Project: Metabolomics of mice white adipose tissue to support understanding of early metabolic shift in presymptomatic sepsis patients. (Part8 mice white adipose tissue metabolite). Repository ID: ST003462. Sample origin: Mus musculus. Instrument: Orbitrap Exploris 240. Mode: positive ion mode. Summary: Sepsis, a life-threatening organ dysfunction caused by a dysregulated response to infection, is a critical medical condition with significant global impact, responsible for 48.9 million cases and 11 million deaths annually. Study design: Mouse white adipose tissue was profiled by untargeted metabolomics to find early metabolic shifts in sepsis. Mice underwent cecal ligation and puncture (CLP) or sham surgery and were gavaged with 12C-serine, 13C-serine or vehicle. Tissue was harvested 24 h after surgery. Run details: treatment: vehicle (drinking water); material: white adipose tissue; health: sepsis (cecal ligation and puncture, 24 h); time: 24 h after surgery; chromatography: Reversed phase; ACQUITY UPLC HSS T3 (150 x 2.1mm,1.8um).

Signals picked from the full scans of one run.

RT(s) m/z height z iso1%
460 271.190 2.6e5 - -
460 381.298 1.9e5 - -
460 101.060 1.9e5 - -
460 257.222 1.2e6 - -
460 315.134 7.8e5 - -
460 337.116 7.0e5 - -
460 205.122 6.4e5 - -
460 144.138 6.3e5 - -
460 186.149 5.6e5 - -
460 187.133 3.8e5 - -
460 137.096 2.8e5 - -
460 311.183 2.3e5 - -
461 384.296 1.5e6 - -
461 367.269 1.2e6 - -
461 163.075 9.8e5 - -
461 201.148 3.3e5 - -
462 171.138 6.3e5 - -
462 153.127 4.6e5 - -
462 211.131 4.1e5 - -
462 239.128 3.1e5 - -
462 177.127 2.2e5 - -
462 123.117 2.5e5 - -
462 353.266 1.9e5 - -
463 259.238 1.6e6 - -
463 682.290 3.0e5 - -
463 329.005 2.7e5 - -
464 251.128 1.8e6 - -
464 233.117 1.6e6 - -
464 217.122 1.4e6 - -
464 257.115 5.4e5 - -
464 200.165 4.9e5 - -
464 273.110 4.7e5 - -
464 259.190 3.2e5 - -
464 239.149 2.9e5 - -
464 495.224 1.4e6 - -
464 221.117 8.0e5 - -
464 192.138 6.1e5 - -
464 255.195 4.2e5 - -
465 199.181 4.7e5 - -
465 130.159 2.5e5 - -
466 202.078 1.8e6 - -
466 107.049 1.6e6 - -
466 298.178 1.3e6 - -
466 177.055 1.2e6 - -
466 243.195 1.2e6 - -
466 242.212 9.6e5 - -
466 227.212 8.6e5 - -
466 95.085 6.8e5 - -
466 203.086 4.6e5 - -
466 151.148 4.0e5 - -
466 133.101 3.5e5 - -
466 246.222 3.4e5 - -
466 119.086 2.7e5 - -
466 109.101 1.3e6 - -
466 90.977 4.0e5 - -
467 255.158 5.1e5 - -
468 241.178 4.4e5 - -
468 195.138 3.9e5 - -
468 217.144 3.1e5 - -
468 123.117 2.1e5 - -
469 346.222 7.9e5 - -
469 219.138 6.9e5 - -
469 191.164 5.5e5 - -
469 175.112 3.9e5 - -
469 257.115 3.5e5 - -
470 225.043 1.2e6 - -
470 289.141 5.6e5 - -
470 269.175 2.6e5 - -
470 217.122 2.5e5 - -
470 448.218 1.7e6 - -
470 240.196 6.5e5 - -
470 241.141 5.3e5 - -
470 201.149 4.2e5 - -
470 183.138 3.8e5 - -
471 265.104 1.1e6 - -
471 170.154 7.8e5 - -
471 237.157 6.6e5 - -
471 308.170 5.9e5 - -
471 215.164 4.5e5 - -
472 317.243 5.9e5 - -
472 81.070 5.1e5 - -
472 237.147 3.7e5 - -
472 442.338 8.2e5 - -
472 153.127 4.5e5 - -
472 102.091 3.3e5 - -
473 174.992 1.7e6 - -
473 348.990 6.7e5 - -
473 350.987 6.0e5 - -
473 98.984 5.6e5 - -
473 254.994 5.2e5 - -
473 176.989 5.1e5 - -
473 268.238 2.2e5 - -
474 534.255 9.8e5 - -
474 392.228 5.5e5 - -
474 244.206 4.1e5 - -
474 167.107 2.7e5 - -
474 74.060 2.0e5 - -
475 353.266 2.8e5 - -
475 275.222 2.5e5 - -
475 223.117 2.0e5 - -
475 207.174 2.0e5 - -
476 197.154 3.8e5 - -
476 304.894 3.7e5 - -
476 210.185 2.2e5 - -
476 202.180 7.7e5 - -
476 242.211 4.9e5 - -
476 266.139 4.1e5 - -
477 620.291 8.4e5 - -
477 361.327 6.4e5 - -
478 424.246 5.4e5 - -
478 283.189 2.6e5 - -
478 314.850 3.4e5 - -
478 396.274 3.1e5 - -
478 311.185 2.3e5 - -
478 263.164 2.0e5 - -
479 81.070 1.4e6 - -
479 139.148 1.3e6 - -
479 97.101 6.4e5 - -
479 177.127 6.0e5 - -
479 309.204 4.8e5 - -
479 135.080 4.0e5 - -
479 277.179 3.6e5 - -
479 179.107 3.2e5 - -
479 217.143 2.2e5 - -
479 269.174 1.9e5 - -
480 427.317 3.9e5 - -
480 187.148 3.0e5 - -
480 205.159 2.8e5 - -
480 340.348 3.3e5 - -
480 185.154 3.1e5 - -
480 213.148 2.9e5 - -
481 209.154 1.5e6 - -
481 225.196 1.2e6 - -
481 228.269 7.3e5 - -
481 285.206 3.5e5 - -
481 307.188 2.9e5 - -
481 213.185 2.2e5 - -
482 371.240 1.1e6 - -
482 295.190 5.2e5 - -
482 318.281 5.1e5 - -
482 369.384 3.8e5 - -
482 490.265 3.8e5 - -
482 339.214 2.2e5 - -
482 279.232 2.0e5 - -
482 299.062 5.3e5 - -
482 446.238 3.4e5 - -
482 297.242 2.7e5 - -
482 313.077 2.7e5 - -
482 287.233 2.3e5 - -
483 198.185 8.4e5 - -
483 269.211 6.6e5 - -
483 376.298 5.2e5 - -
483 500.380 2.1e5 - -
484 381.298 1.4e6 1 28
484 288.290 9.9e5 1 19
484 969.527 2.7e5 - -
484 372.244 2.1e5 - -
484 227.201 6.6e5 - -
484 319.175 3.7e5 - -
484 223.169 3.4e5 - -
484 384.275 3.3e5 - -
484 210.185 2.9e5 - -
484 167.091 2.2e5 - -
485 249.206 1.6e6 1 16
485 302.269 9.8e5 - -
485 119.086 6.5e5 - -
485 437.193 5.8e5 - -
485 446.254 5.7e5 - -
485 173.154 4.4e5 - -
485 281.138 3.5e5 - -
485 184.170 3.5e5 - -
485 460.270 3.4e5 - -
485 115.112 2.9e5 - -
485 87.078 2.7e5 - -
485 217.106 1.9e5 - -
485 219.138 1.8e6 1 17
485 359.316 6.8e5 - -
485 254.211 4.8e5 - -
485 271.188 2.9e5 - -
485 236.165 2.9e5 - -
487 230.248 7.8e5 - -
487 214.253 4.5e5 - -
487 341.305 4.0e5 - -
487 217.122 3.9e5 - -
487 225.128 3.8e5 - -
488 189.112 7.9e5 - -
488 129.055 7.8e5 - -
488 430.347 5.4e5 - -
488 143.070 4.9e5 - -
488 253.180 4.2e5 - -
488 706.328 3.8e5 - -
488 331.217 3.2e5 - -
488 111.044 3.1e5 - -
488 377.300 2.6e5 - -
488 226.217 1.9e5 - -
489 209.154 1.6e6 1 14
489 249.146 7.7e5 - -
489 135.117 3.8e5 - -
489 153.127 3.6e5 - -
489 200.237 3.0e5 - -
